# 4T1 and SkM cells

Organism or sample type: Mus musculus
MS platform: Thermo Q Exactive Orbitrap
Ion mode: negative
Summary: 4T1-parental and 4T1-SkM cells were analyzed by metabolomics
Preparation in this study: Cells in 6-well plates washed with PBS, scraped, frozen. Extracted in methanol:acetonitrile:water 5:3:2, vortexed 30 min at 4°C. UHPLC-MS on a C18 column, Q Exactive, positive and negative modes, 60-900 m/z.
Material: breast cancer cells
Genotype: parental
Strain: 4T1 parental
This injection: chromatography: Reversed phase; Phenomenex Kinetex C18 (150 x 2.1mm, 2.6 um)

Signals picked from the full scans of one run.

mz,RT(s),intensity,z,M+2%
207.836,50,1.7e4,-,-
324.841,50,1.3e4,-,-
199.910,50,1.1e4,-,-
138.914,50,1.1e4,-,-
274.840,50,8.8e3,-,-
119.946,50,8.2e3,-,-
314.812,50,7.4e3,-,-
153.923,50,3.8e4,-,-
134.942,50,3.0e4,-,-
190.861,50,1.7e4,-,-
191.860,50,1.2e4,-,-
326.837,50,8.9e3,-,-
110.898,50,7.1e3,-,-
174.886,51,1.3e4,-,-
108.901,51,1.1e4,-,-
206.967,51,8.3e3,-,-
88.039,51,6.9e3,-,-
414.043,52,4.6e4,-,-
157.871,53,1.4e4,-,-
164.038,53,2.1e4,-,-
149.046,53,1.9e4,-,-
271.006,54,1.0e5,-,-
311.050,54,9.3e4,-,-
260.977,54,7.1e4,-,-
93.044,54,7.0e4,-,-
218.029,54,6.4e4,-,-
118.926,54,1.2e4,-,-
272.931,54,1.0e4,-,-
118.013,54,6.8e3,-,-
202.987,54,5.7e4,-,-
162.954,54,1.8e4,-,-
302.963,54,1.7e4,-,-
130.964,54,1.4e4,-,-
161.936,54,1.4e4,-,-
187.009,54,1.4e4,-,-
224.953,54,1.1e4,-,-
104.928,54,8.2e3,-,-
279.917,54,7.7e3,-,-
188.045,55,8.7e4,-,-
222.955,55,6.7e4,-,-
208.939,55,6.0e4,-,-
266.062,55,5.1e4,-,-
176.949,55,4.4e4,-,-
279.016,55,4.0e4,-,-
212.090,55,3.9e4,-,-
289.945,55,3.7e4,-,-
190.042,55,3.1e4,-,-
150.909,55,2.9e4,-,-
250.046,55,2.8e4,-,-
217.003,55,2.7e4,-,-
278.018,55,2.4e4,-,-
151.951,55,2.3e4,-,-
334.050,55,2.0e4,-,-
303.961,55,2.0e4,-,-
106.927,55,1.8e4,-,-
196.915,55,1.7e4,-,-
256.033,55,1.7e4,-,-
89.924,55,1.5e4,-,-
246.017,55,1.5e4,-,-
356.935,55,1.5e4,-,-
119.961,55,1.4e4,-,-
218.959,55,1.4e4,-,-
290.943,55,1.4e4,-,-
357.933,55,1.3e4,-,-
156.990,55,1.3e4,-,-
155.920,55,1.3e4,-,-
178.965,55,1.2e4,-,-
148.938,55,9.1e3,-,-
304.958,55,8.3e3,-,-
152.925,55,8.1e3,-,-
266.899,55,6.5e3,-,-
176.969,55,3.2e4,-,-
211.929,55,1.4e4,-,-
238.969,55,1.1e4,-,-
264.903,55,1.1e4,-,-
313.886,55,7.5e3,-,-
104.017,55,7.0e3,-,-
160.841,55,6.0e3,-,-
201.025,55,6.0e3,-,-
184.959,56,8.5e3,-,-
232.975,56,8.4e3,-,-
210.937,56,8.4e3,-,-
258.849,56,6.4e3,-,-
303.902,56,5.7e3,-,-
131.034,56,3.7e4,-,-
198.894,56,3.0e4,-,-
201.124,56,1.1e4,-,-
327.878,56,1.0e4,-,-
144.066,56,9.1e3,-,-
280.898,56,8.9e3,-,-
289.010,56,8.5e3,-,-
91.920,56,8.0e3,-,-
245.898,56,7.4e3,-,-
186.892,56,6.6e3,-,-
400.878,56,6.2e3,-,-
403.855,56,5.1e3,-,-
212.910,57,1.7e4,-,-
225.840,57,5.4e3,-,-
138.914,57,4.9e3,-,-
267.880,57,2.5e4,-,-
